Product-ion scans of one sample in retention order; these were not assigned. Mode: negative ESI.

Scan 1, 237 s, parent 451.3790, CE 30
57.9690 | 103
59.0139 | 187
167.9778 | 111
301.1591 | 109
451.3843 | 999

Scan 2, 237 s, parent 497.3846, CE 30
59.0141 | 999
73.8770 | 399
78.9138 | 432
145.9525 | 359
213.8714 | 401

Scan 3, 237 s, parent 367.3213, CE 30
127.1010 | 908
191.0368 | 999
232.0410 | 886
348.9632 | 916

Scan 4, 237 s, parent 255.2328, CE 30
255.1615 | 9
255.2000 | 40
255.2327 | 999
255.2867 | 6
255.3033 | 7

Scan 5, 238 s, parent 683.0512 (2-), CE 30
169.5323 | 185
190.2477 | 170
207.6428 | 167
242.0715 | 177
245.0990 | 171
303.2321 | 999
543.0186 | 207
782.6234 | 213

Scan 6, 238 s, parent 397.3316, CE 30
59.0138 | 877
84.9146 | 704
86.9796 | 695
334.0514 | 771
379.3199 | 999

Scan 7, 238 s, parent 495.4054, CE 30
59.0139 | 261
61.9883 | 189
87.0087 | 112
272.1952 | 130
495.4078 | 999

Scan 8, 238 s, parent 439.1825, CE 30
59.0138 | 999
225.0071 | 136
381.3399 | 51

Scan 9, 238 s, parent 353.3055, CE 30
59.0137 | 169
66.9484 | 106
214.8246 | 94
238.8803 | 113
353.3094 | 999

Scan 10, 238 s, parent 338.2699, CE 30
67.8004 | 476
228.4035 | 536
256.2371 | 999
285.4450 | 502
308.2605 | 917

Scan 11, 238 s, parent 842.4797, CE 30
90.9108 | 265
148.9505 | 253
196.0363 | 310
241.8643 | 229
281.2483 | 702
283.2657 | 999
441.5325 | 243
842.4891 | 872

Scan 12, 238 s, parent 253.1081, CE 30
209.1545 | 999

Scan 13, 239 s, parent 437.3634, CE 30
58.8106 | 125
61.9885 | 139
75.2509 | 110
437.3663 | 999

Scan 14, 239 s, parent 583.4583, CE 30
111.0826 | 54
224.0695 | 119
225.0077 | 103
225.0745 | 71
283.2643 | 625
284.2683 | 999
293.0702 | 348
361.1336 | 69
411.9255 | 55
412.0013 | 64
508.3423 | 100
509.3447 | 728
583.4564 | 116

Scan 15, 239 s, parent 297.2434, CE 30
59.0136 | 43
297.2433 | 999

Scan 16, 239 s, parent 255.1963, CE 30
255.1250 | 6
255.1624 | 7
255.1998 | 36
255.2328 | 999

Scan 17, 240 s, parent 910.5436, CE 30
148.1161 | 164
152.9965 | 244
168.0437 | 346
181.8942 | 188
221.8910 | 198
224.0706 | 306
279.2343 | 648
281.2475 | 999
306.3438 | 165
607.3710 | 182
618.8723 | 195
836.5048 | 558

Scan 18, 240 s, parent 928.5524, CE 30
152.9957 | 148
168.0431 | 144
279.2340 | 281
281.2488 | 999
386.4270 | 117
593.0317 | 104
836.5062 | 118
854.5198 | 143

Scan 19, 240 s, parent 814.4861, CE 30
152.9956 | 306
170.8436 | 359
255.2371 | 297
269.2490 | 845
283.0543 | 305
365.1972 | 352
483.3237 | 308
814.4916 | 999

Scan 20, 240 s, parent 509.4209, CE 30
59.0138 | 95
75.0082 | 62
244.0192 | 60
253.2189 | 73
284.2665 | 347
293.0722 | 178
425.0761 | 344
491.4069 | 191
493.1388 | 999
494.1405 | 261
509.4235 | 689

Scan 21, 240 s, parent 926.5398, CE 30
131.8451 | 195
151.9322 | 185
279.2327 | 999
379.0393 | 188
453.1991 | 221
684.2520 | 195

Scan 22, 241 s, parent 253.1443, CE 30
253.1467 | 6
253.2172 | 999
253.2872 | 6

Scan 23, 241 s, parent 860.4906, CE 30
115.0401 | 253
140.0122 | 325
152.9966 | 183
196.0378 | 204
277.1757 | 196
281.2494 | 373
283.2656 | 999
416.7527 | 163
528.1743 | 175
547.6685 | 160
561.9019 | 187

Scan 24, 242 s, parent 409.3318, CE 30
181.9927 | 350
329.2601 | 411
365.3458 | 405
409.3292 | 999

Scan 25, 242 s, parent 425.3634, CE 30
62.9300 | 86
65.3404 | 86
87.0084 | 104
425.3691 | 999

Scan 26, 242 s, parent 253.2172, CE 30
209.1547 | 6
253.2173 | 999

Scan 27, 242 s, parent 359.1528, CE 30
59.0138 | 576
75.0273 | 95
81.9020 | 91
87.0085 | 90
359.1533 | 999

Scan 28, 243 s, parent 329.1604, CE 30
59.0139 | 864
87.0086 | 549
143.0718 | 444
273.3102 | 288
285.2221 | 362
307.9783 | 273
311.2231 | 322
329.1630 | 999

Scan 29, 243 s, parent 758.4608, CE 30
83.0503 | 400
92.0701 | 328
137.0971 | 302
164.0067 | 290
172.9456 | 284
181.0876 | 925
209.9678 | 251
295.2650 | 999
684.4264 | 403
758.4611 | 352

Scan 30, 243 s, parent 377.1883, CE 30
59.0141 | 51
124.0064 | 40
292.0920 | 140
293.0895 | 659
361.1523 | 999

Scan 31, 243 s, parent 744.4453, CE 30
116.6425 | 389
129.0125 | 400
167.0704 | 934
295.2647 | 999

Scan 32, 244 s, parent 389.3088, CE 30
50.2277 | 53
59.0138 | 999
119.3139 | 48
134.2101 | 47
252.7929 | 50
348.7065 | 53

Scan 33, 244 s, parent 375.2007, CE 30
291.0910 | 815
359.1534 | 999

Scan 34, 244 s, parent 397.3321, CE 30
59.0139 | 245
112.8866 | 198
293.8526 | 217
397.3291 | 999

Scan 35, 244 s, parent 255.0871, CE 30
254.2207 | 61
255.1626 | 6
255.2004 | 39
255.2328 | 999
255.3038 | 8

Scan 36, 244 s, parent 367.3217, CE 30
53.1344 | 131
57.9257 | 130
60.7727 | 138
63.7805 | 127
103.8614 | 138
128.4185 | 123
367.3270 | 999

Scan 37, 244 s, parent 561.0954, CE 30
87.5009 | 182
93.5107 | 191
105.8057 | 205
228.2943 | 187
277.1238 | 500
280.5118 | 174
318.8312 | 208
501.0715 | 999

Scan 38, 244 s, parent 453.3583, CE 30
59.0138 | 999
106.9876 | 799
112.9340 | 714
125.9125 | 691
152.8389 | 821

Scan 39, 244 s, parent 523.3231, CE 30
59.0138 | 521
87.0085 | 546
193.7858 | 445
256.8987 | 398
523.3229 | 999

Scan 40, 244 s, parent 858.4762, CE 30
140.0126 | 637
152.9954 | 627
168.0443 | 591
281.2478 | 999
283.2668 | 891
420.2684 | 655
436.3829 | 737
543.4964 | 557
609.4186 | 528

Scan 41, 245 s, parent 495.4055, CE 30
59.0141 | 241
69.0941 | 168
272.7738 | 172
435.1522 | 522
495.4074 | 999

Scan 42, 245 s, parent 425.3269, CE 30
123.1136 | 667
252.1709 | 713
407.3571 | 999

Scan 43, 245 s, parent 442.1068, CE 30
59.0138 | 260
168.9535 | 138
358.0164 | 165
389.3784 | 150
426.0773 | 999

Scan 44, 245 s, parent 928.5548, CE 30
129.0520 | 71
152.9962 | 200
168.0427 | 91
224.0701 | 99
279.2349 | 146
281.2488 | 999
282.2536 | 100
305.2512 | 85
417.2430 | 77
423.7221 | 77
506.3269 | 98
854.5202 | 117
893.1061 | 79

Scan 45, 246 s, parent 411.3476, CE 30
59.0138 | 123
393.3385 | 140
411.3521 | 999

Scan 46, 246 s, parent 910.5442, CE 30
113.0609 | 155
279.2343 | 680
281.2483 | 999
405.9983 | 161
643.7049 | 153
836.5085 | 637

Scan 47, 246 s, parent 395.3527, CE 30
131.8781 | 818
313.2739 | 999
374.1246 | 761

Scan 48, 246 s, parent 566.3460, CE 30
61.9886 | 200
103.0398 | 999
183.9988 | 147
283.2658 | 420
288.1690 | 178
438.4386 | 168

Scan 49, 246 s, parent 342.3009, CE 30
59.0138 | 433
70.0301 | 599
87.0087 | 305
294.2791 | 464
314.3093 | 290
342.3048 | 999

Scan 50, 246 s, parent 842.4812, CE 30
281.2491 | 679
283.2646 | 999
293.1740 | 360
397.3966 | 277
592.6006 | 255
621.0043 | 349
653.0871 | 268
824.4774 | 374
842.4849 | 930

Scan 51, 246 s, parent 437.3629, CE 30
61.9885 | 229
63.2044 | 169
73.3176 | 144
89.3646 | 150
96.4740 | 144
99.5076 | 138
437.3681 | 999

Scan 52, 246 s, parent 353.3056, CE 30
55.6560 | 124
57.9985 | 101
70.4363 | 115
101.2794 | 124
147.5079 | 119
156.1172 | 100
161.6330 | 116
353.3091 | 999

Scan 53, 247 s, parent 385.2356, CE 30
59.0139 | 213
97.0661 | 44
259.2435 | 60
303.2333 | 999
385.2389 | 70

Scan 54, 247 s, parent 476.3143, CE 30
59.0138 | 999
61.9882 | 179
97.0658 | 212
112.9457 | 154
113.0606 | 183
125.0603 | 138
263.2356 | 148
325.1878 | 144
340.1654 | 135
361.2738 | 258
362.8984 | 133

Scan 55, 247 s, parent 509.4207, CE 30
61.9883 | 71
149.0658 | 75
293.0702 | 63
424.0717 | 56
425.0746 | 87
477.1599 | 67
491.4113 | 145
493.1384 | 237
509.4210 | 999

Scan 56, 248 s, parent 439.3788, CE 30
59.0138 | 370
166.0340 | 184
368.7003 | 198
381.3359 | 280
421.3714 | 261
430.2198 | 193
439.3839 | 999

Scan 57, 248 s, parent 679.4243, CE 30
77.0377 | 277
97.9446 | 317
115.0397 | 362
199.9839 | 276
291.0926 | 441
303.2347 | 999
359.1525 | 539

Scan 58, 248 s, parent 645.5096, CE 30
85.6265 | 561
87.5611 | 550
97.1203 | 570
110.5395 | 577
151.3553 | 560
172.9992 | 579
355.0363 | 999

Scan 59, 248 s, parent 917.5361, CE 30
152.9958 | 163
168.0440 | 137
224.0702 | 175
239.0792 | 101
257.2280 | 184
264.9684 | 95
271.2073 | 126
301.2176 | 999
302.2222 | 594
315.1976 | 191
340.7610 | 99
843.5057 | 117

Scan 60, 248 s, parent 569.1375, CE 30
151.1946 | 73
153.0558 | 105
284.9754 | 149
353.0368 | 515
355.3568 | 77
569.1391 | 999

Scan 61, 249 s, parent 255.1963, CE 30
255.1616 | 8
255.2002 | 42
255.2328 | 999

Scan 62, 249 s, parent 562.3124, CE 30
61.9887 | 42
196.0382 | 106
283.2242 | 56
283.2642 | 999
480.3110 | 562

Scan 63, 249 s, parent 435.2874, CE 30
57.0346 | 351
59.0139 | 497
97.0663 | 233
167.0117 | 548
255.2345 | 442
267.2684 | 264
435.2889 | 999

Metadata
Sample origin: Caenorhabditis elegans
Instrument: Thermo Orbitrap ID-X Tribrid
Preparation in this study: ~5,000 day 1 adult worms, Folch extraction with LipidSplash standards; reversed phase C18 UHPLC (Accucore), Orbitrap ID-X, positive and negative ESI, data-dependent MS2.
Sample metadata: time: day 1 adult; material: whole worms (day 1 adults); medium: NGM plates with OP50, 51 mM NaCl; method: negative mode lipidomics, C18; genotype: wild type
Data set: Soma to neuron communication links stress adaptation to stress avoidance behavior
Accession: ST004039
